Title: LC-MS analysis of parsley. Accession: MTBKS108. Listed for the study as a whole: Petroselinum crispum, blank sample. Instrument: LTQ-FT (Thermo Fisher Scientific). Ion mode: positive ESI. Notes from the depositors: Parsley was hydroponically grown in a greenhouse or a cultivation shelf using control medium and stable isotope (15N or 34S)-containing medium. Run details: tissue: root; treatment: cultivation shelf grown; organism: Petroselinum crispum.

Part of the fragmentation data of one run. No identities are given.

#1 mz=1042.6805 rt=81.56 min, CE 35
> 60 %: [521.349, 522.371]
25–60 %: [503.477, 520.315]
5–25 %: [502.391, 504.476, 535.436, 536.405, 704.326, 705.362, 982.545]
≤ 5 %: [523.411, 534.489, 646.192, 703.469]

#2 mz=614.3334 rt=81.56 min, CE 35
> 60 %: [595.317]
25–60 %: [249.078, 445.713, 547.498, 551.264, 553.391, 572.302, 577.703, 578.398, 596.277, 597.432]
5–25 %: [291.116, 305.190, 418.339, 451.398, 511.821, 540.624, 567.428, 576.828, 581.634, 590.733, 606.739]

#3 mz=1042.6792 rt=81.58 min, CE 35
> 60 %: [520.445, 521.389, 522.421]
25–60 %: [502.420, 503.482, 504.433]
5–25 %: [523.505, 534.424, 535.421, 704.428, 705.389, 982.864]
≤ 5 %: [536.422, 646.195, 703.384, 982.233]

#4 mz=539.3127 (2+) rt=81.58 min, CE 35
> 60 %: [502.478, 509.926, 974.668]
25–60 %: [240.077, 558.387]
5–25 %: [280.022, 337.309, 371.314, 453.032, 455.423, 478.679, 500.893, 503.465, 521.150, 522.674, 579.518, 682.421, 838.643, 839.592, 885.537, 915.702, 975.460]

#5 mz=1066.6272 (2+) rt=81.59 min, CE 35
> 60 %: [520.473, 574.299, 677.482, 1039.568, 1093.463]
25–60 %: [502.508, 676.755, 1092.546, 1107.698, 1598.814, 1612.920]
5–25 %: [471.304, 534.488, 807.107, 1048.116, 1182.652, 1350.768, 1508.700, 1509.744, 1551.733, 1553.643, 1612.022]

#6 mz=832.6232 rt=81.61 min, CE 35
> 60 %: [496.464]
5–25 %: [419.403]

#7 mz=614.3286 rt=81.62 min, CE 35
> 60 %: [595.373, 596.618]
25–60 %: [550.149]
5–25 %: [260.085, 314.267, 335.084, 359.228, 419.862, 453.449, 464.065, 498.067, 518.701, 539.538, 543.725, 554.645, 566.354, 567.684, 568.436, 576.338, 578.344, 585.751, 597.589]

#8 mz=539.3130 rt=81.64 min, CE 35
> 60 %: [509.863]
25–60 %: [240.233, 502.346, 510.483]
5–25 %: [337.348, 371.132, 455.305, 465.703, 499.566, 500.888, 503.425, 505.452, 516.719, 521.617]
≤ 5 %: [180.889, 281.907, 384.435, 399.249, 405.382, 409.298, 520.596, 524.150]

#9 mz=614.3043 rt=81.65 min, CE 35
> 60 %: [595.484, 596.454]
25–60 %: [383.894, 385.345, 451.181, 497.191, 518.468, 539.418, 543.811, 568.184, 571.106, 578.371, 597.526]
5–25 %: [289.347, 360.069, 369.191, 429.163, 498.144, 499.305, 508.150, 528.526, 540.041]

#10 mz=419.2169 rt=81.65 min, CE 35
> 60 %: [273.194, 401.216]
25–60 %: [290.193, 374.264, 384.213, 402.315]
5–25 %: [123.970, 190.108, 203.214, 208.105, 233.951, 245.271, 249.074, 274.201, 300.203, 308.194, 340.380, 356.332, 373.231, 375.326, 390.249, 391.353]

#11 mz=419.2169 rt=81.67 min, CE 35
> 60 %: [273.153, 401.190]
25–60 %: [290.224, 374.273, 384.262, 402.221]
5–25 %: [123.948, 190.062, 203.123, 208.090, 234.014, 249.199, 272.266, 274.230, 280.024, 308.254, 340.278, 356.264, 373.196, 375.365, 390.337, 391.374]

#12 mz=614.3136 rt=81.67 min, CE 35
> 60 %: [595.573, 596.566]
25–60 %: [493.553, 568.208, 581.693]
5–25 %: [307.207, 350.339, 377.380, 457.374, 469.378, 523.548, 533.295, 539.249, 540.044, 546.581, 548.893, 553.337, 557.330, 569.263, 574.186, 597.525, 605.566]

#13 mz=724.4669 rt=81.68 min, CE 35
> 60 %: [498.437]
5–25 %: [403.337, 481.382, 482.355, 483.428, 706.492]
≤ 5 %: [377.306, 404.300, 479.433, 585.568, 705.564, 707.625]

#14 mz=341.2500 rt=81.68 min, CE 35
> 60 %: [323.278]
5–25 %: [135.109]
≤ 5 %: [121.054, 143.042, 146.972, 161.085, 175.060, 217.166, 231.168, 247.302, 305.304, 324.321]

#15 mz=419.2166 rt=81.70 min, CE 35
> 60 %: [273.138, 401.255]
25–60 %: [374.288, 402.268]
5–25 %: [123.979, 190.094, 203.061, 207.999, 233.991, 245.179, 249.049, 274.149, 290.327, 308.221, 340.310, 355.266, 356.272, 373.218, 383.419, 384.280, 390.350, 391.277]

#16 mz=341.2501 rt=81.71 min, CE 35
> 60 %: [323.286]
5–25 %: [135.033, 247.270]
≤ 5 %: [121.089, 147.061, 149.087, 161.011, 175.015, 203.155, 217.138, 231.220, 299.292, 305.272, 324.185]

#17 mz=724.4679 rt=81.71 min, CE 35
> 60 %: [498.466]
5–25 %: [481.321, 482.328, 483.246, 706.672]
≤ 5 %: [403.246, 463.375, 479.346, 679.664, 681.422, 705.559, 707.541]

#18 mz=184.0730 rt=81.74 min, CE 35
> 60 %: [85.965]
25–60 %: [124.910]
5–25 %: [59.951]
≤ 5 %: [166.074]

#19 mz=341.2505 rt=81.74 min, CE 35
> 60 %: [323.242]
5–25 %: [247.303]
≤ 5 %: [109.080, 120.995, 135.008, 149.123, 161.160, 175.096, 231.069, 245.241, 299.294, 305.312]

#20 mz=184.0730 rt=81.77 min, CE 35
> 60 %: [85.988]
25–60 %: [124.935]
5–25 %: [59.953]
≤ 5 %: [70.997, 166.083]

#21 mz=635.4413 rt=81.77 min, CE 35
> 60 %: [617.404]
5–25 %: [409.349, 585.426, 603.294]

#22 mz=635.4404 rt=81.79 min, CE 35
> 60 %: [617.483]
5–25 %: [409.304, 585.339, 603.251]
≤ 5 %: [423.522]

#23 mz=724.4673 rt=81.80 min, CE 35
> 60 %: [498.462]
5–25 %: [481.300, 482.290, 706.592]
≤ 5 %: [403.408, 405.431, 479.585, 483.468, 586.265, 679.523, 705.516, 707.595]

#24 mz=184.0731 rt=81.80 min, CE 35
> 60 %: [85.986]
25–60 %: [124.979]
5–25 %: [60.005]
≤ 5 %: [71.025, 166.066]

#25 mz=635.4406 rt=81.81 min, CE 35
> 60 %: [617.429]
5–25 %: [409.279, 585.455, 616.818]
≤ 5 %: [602.836, 603.544]

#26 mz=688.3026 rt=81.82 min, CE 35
> 60 %: [503.381]
5–25 %: [227.198, 601.281, 669.706]
≤ 5 %: [359.184, 412.223, 670.537]

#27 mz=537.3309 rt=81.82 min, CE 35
> 60 %: [403.341, 519.387]
25–60 %: [518.457]
5–25 %: [165.061, 184.237, 239.777, 270.804, 309.276, 369.279, 375.308, 383.179, 407.411, 420.772, 462.938, 477.384, 491.087, 500.108, 502.369, 503.144, 505.375, 508.121, 528.657]

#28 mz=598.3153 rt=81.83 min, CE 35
> 60 %: [262.132]
5–25 %: [244.019]
≤ 5 %: [184.999, 202.988, 579.286, 580.393]

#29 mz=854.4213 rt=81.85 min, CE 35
> 60 %: [836.519]
25–60 %: [693.577, 725.436]
5–25 %: [505.339, 547.346, 707.572, 779.521, 835.428]
≤ 5 %: [639.451, 675.701, 708.350, 724.787, 807.464]

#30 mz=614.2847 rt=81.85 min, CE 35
> 60 %: [595.451]
25–60 %: [377.430, 419.157, 550.149, 569.637, 581.322, 596.431]
5–25 %: [351.224, 355.315, 372.357, 375.340, 442.381, 477.270, 484.379, 491.179, 515.415, 528.162, 534.560, 553.637, 555.397, 577.147, 578.314]
